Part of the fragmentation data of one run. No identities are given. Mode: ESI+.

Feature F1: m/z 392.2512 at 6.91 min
292.2019 321
293.1880 999
293.8028 55
323.2248 51
337.0994 128
348.2304 263
375.2465 92
376.2658 267

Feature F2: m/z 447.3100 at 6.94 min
171.0918 180
181.0882 64
241.0935 77
255.2220 88
271.0577 59
289.1454 471
311.1480 95
313.1678 77
315.2477 72
327.1875 69
333.3064 209
343.2321 58
345.3063 75
348.2681 100
359.2487 72
371.3094 57
373.3265 79
376.2688 273
387.2728 318
388.2976 228
389.3478 999
391.3196 62
401.2564 54
402.3080 198
415.3135 146
429.3635 535
430.3378 224
431.1669 311

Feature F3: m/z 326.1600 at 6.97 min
123.1163 69
135.1504 43
138.1828 58
138.9805 44
140.1290 108
179.1062 54
195.1844 45
206.9847 89
238.2000 68
243.1099 610
247.8394 47
250.1621 48
252.1036 86
265.1664 44
266.2602 95
267.2353 68
268.2603 157
270.3161 57
276.2861 59
280.1906 111
281.2235 77
284.2124 70
290.3333 155
294.1075 190
298.2188 90
308.2327 999
309.2663 708
311.2437 98

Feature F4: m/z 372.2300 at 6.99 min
288.2032 999
289.1651 119
312.3175 41
327.3125 127
354.2295 801
355.2369 614
356.1479 44

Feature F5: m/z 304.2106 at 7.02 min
111.0885 84
113.1383 128
123.0211 108
157.1454 63
160.1863 86
206.2465 70
211.1781 173
215.1582 82
219.2004 91
220.1837 102
232.2202 72
233.2907 127
234.1772 143
237.2220 274
244.2692 97
246.2910 86
248.1270 76
259.1167 94
260.2273 118
262.2175 86
268.2986 83
269.2668 339
272.1584 218
274.3134 76
276.3073 68
286.2138 999
287.2715 936
288.9916 101

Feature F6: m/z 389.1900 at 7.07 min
105.0285 845
106.0289 541
107.0307 112
119.0078 67
126.9930 160
127.9737 68
129.0774 61
145.0286 52
234.1201 53
235.1698 58
246.0989 60
263.1926 63
264.0684 153
265.0623 199
266.0558 109
267.0695 117
271.2348 62
281.1441 104
282.1076 319
283.0904 544
288.3076 55
329.1584 99
331.2171 49
333.1994 999
357.1311 90
370.2357 103
371.2458 424
372.2376 69

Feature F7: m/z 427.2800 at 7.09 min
123.0130 45
140.1005 83
235.1144 45
255.1106 45
258.1397 375
269.1856 118
292.2138 84
295.1718 82
297.0717 47
315.2425 90
353.2401 87
367.2529 124
380.2671 999
381.0898 49
395.2164 49
409.2548 154
410.2974 203

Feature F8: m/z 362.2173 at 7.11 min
97.0345 59
99.0361 92
123.1003 57
156.9624 99
169.0749 194
260.2202 82
261.2238 66
278.2135 49
279.0941 96
327.2899 81
330.2393 82
343.2360 99
344.2694 999
345.2211 545

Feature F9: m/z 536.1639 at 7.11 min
149.0444 656
167.0550 185
221.0836 112
223.0629 91
225.0420 68
239.0939 71
281.0504 635
299.0609 999
326.9643 81
341.0168 79
344.9752 340
359.0270 146
415.0353 215

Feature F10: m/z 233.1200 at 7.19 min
111.0439 20
149.0594 65
159.0801 53
173.0957 36
187.0745 27
187.1114 127
191.0336 20
205.0856 30
205.1218 61
215.1062 508
233.1170 999

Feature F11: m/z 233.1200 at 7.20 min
111.1324 53
149.0801 64
169.1052 65
173.1217 62
175.1772 72
177.0680 121
187.1897 209
189.0874 77
191.1042 96
205.0933 243
215.0836 999
215.9558 52

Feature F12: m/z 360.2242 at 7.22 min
277.1369 351
286.1848 68
297.2505 61
315.2127 45
325.2401 65
328.2620 43
342.2522 999
343.1790 365

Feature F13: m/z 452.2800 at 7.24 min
99.0827 50
113.0522 55
123.1232 87
326.2316 46
338.3301 51
351.2824 68
358.3214 103
367.1560 72
375.4340 58
376.4023 322
379.3304 66
388.2971 115
389.3993 297
392.2733 74
393.3095 73
394.3525 423
398.6936 47
401.3626 80
405.3062 51
406.3593 68
407.3071 157
408.2963 53
416.3618 63
417.3336 150
419.3742 55
420.3406 226
434.3399 999
435.3020 988

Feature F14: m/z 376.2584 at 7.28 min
173.1552 100
191.1029 184
209.1035 999
209.9627 43
293.2222 247
295.2911 51
299.2078 61
302.2792 99
313.2607 83
320.2012 81
329.2054 43
340.3297 42
341.2678 145
344.2737 67
358.2892 593
359.2933 262

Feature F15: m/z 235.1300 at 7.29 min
113.0467 999
119.0899 49
135.1304 61
161.1770 40
167.0527 101
175.1184 98
177.1727 49
179.0961 48
189.1276 110
193.1887 57
202.2085 60
207.1948 53
217.1530 516

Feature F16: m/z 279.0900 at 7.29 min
164.1065 14
279.0926 999

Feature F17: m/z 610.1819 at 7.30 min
149.0444 435
167.0548 138
221.0835 522
225.0422 80
239.0941 333
266.9980 111
281.0503 280
285.0088 999
299.0609 485
344.9752 148
355.0687 995
400.9836 261
415.0351 88
418.9940 171

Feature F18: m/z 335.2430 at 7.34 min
123.1071 69
181.2197 42
197.1781 46
205.2639 44
233.1544 170
250.2013 150
251.1611 552
252.2076 42
259.2208 51
261.2359 64
265.2504 66
275.2468 87
277.2237 229
279.3128 44
289.2251 70
293.2542 121
299.2452 142
303.2638 141
307.3242 126
317.2242 999
318.2977 92

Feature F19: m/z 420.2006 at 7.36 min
144.1775 42
283.1615 114
292.3289 255
318.2345 111
320.2768 60
336.1884 56
360.3207 68
361.3254 47
374.2797 87
375.2350 74
384.4443 53
385.2553 115
388.2449 105
389.2882 68
401.0759 57
402.3694 505
403.2416 999

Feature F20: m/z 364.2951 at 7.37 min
113.0592 130
117.0636 81
123.0796 96
138.0909 579
140.1435 102
149.0228 211
179.1068 97
196.1317 231
224.1640 714
246.9624 88
277.1898 756
280.0609 305
280.1263 138
280.1645 234
281.0434 323
292.2021 147
293.2051 333
301.9127 77
306.1805 177
308.1952 195
318.1801 999
336.1908 565
345.2360 198
346.2050 338
346.2416 354

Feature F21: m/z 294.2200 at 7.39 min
123.1022 94
156.1313 63
162.1456 114
164.0904 403
168.1519 96
176.1887 89
182.1247 500
183.0671 72
193.0999 72
206.1888 154
220.1949 178
222.0759 41
230.1768 50
234.2294 184
235.1967 57
236.1665 92
238.1689 286
250.0454 46
252.2262 108
258.2490 143
259.1174 40
262.1889 69
266.2800 64
276.2500 999
277.1939 187

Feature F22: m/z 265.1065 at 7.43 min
81.1143 80
109.0664 43
111.0746 78
119.0396 256
123.0659 66
129.0550 467
137.0749 124
149.0466 115
150.0879 53
151.1268 59
177.1683 47
189.1637 61
190.1662 52
191.1831 94
205.0999 112
207.1382 87
209.0670 67
219.1356 184
221.2308 59
223.2073 45
229.1550 120
233.1381 143
236.2054 43
237.1642 53
246.2299 115
247.1743 999
248.1656 41

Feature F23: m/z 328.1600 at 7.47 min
179.1209 109
226.1957 56
228.1719 79
244.2083 42
245.0784 535
246.0675 70
252.1480 100
254.2270 138
255.2250 54
256.1804 91
270.1450 173
270.9891 51
272.1684 48
278.2786 51
282.2907 100
283.2177 76
284.1823 68
293.2831 117
296.2201 137
310.1967 999
311.2167 879

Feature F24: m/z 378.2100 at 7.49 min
97.0489 49
99.0409 51
101.1136 44
102.0947 244
111.0361 43
113.0136 48
115.0724 53
123.0813 42
208.2202 41
239.1841 46
248.2109 54
276.2213 57
277.1369 100
292.2574 74
294.2294 186
301.1572 50
318.2491 65
320.3529 67
332.2778 107
342.3228 60
346.2562 68
359.3226 67
360.2625 525
361.1843 999

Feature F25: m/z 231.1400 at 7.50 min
109.0927 311
135.0697 503
149.0535 319
159.1122 66
161.0829 167
173.1073 210
175.0663 801
187.1187 376
189.1467 553
201.1314 93
203.1588 999
213.1042 424
214.0532 45

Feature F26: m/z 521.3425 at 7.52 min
123.0581 59
132.0926 44
137.0599 47
139.1778 45
181.1431 76
215.1586 105
285.2442 66
351.4054 43
376.3412 93
377.4072 123
409.3253 66
411.2384 48
427.3490 279
429.3611 47
434.4189 105
443.0764 66
444.4605 164
445.3664 635
457.3327 774
461.2756 220
462.3946 92
463.3472 999
485.4524 87
486.4276 74
489.3689 311
491.4243 161
503.3740 631
504.4372 217

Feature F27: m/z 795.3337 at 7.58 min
335.2299 140
409.2314 999
493.2254 237
495.4738 176
507.4353 224
547.4858 140
551.4431 224
577.3563 166
579.3956 271
588.4312 174
591.4808 283
605.5168 250
609.4797 181
641.5129 147
675.4402 631
679.6117 155
680.4529 186
691.6812 158
695.5770 269
710.2133 312
721.6285 141
735.5571 758
737.4645 305
747.5448 162
759.6316 174
763.4839 208
777.7854 822
778.6276 199

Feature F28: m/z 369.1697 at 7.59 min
105.1012 999
119.0416 43
185.0932 43
233.1240 90
249.1780 266
263.1505 95
309.3143 104
337.2173 53
351.2989 159

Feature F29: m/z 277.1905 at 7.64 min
123.0966 45
149.0614 291
155.0574 62
181.1965 46
189.1246 61
203.1387 317
205.0879 90
217.1596 135
219.1742 114
221.1401 130
231.1782 146
235.2281 83
245.2009 277
249.2184 85
259.2479 999
260.2401 45

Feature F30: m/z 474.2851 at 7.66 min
216.1384 184
255.2314 49
281.1026 48
283.2862 44
335.2930 72
341.3953 88
342.3111 59
362.3419 368
369.3017 62
386.2242 53
387.2484 999
388.1749 42
397.2448 55
399.4577 71
400.4159 59
411.3891 51
413.3135 155
414.3553 205
415.3000 43
416.3842 67
429.3393 63
439.4186 153
442.4373 75
455.4244 61
456.3552 295
457.3234 424

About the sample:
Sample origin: Homo sapiens
Instrument: LTQ Orbitrap Velos
Method: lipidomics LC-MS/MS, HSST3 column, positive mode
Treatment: mock infection (control)
Material: primary lung fibroblasts
Time: 48 h
Title: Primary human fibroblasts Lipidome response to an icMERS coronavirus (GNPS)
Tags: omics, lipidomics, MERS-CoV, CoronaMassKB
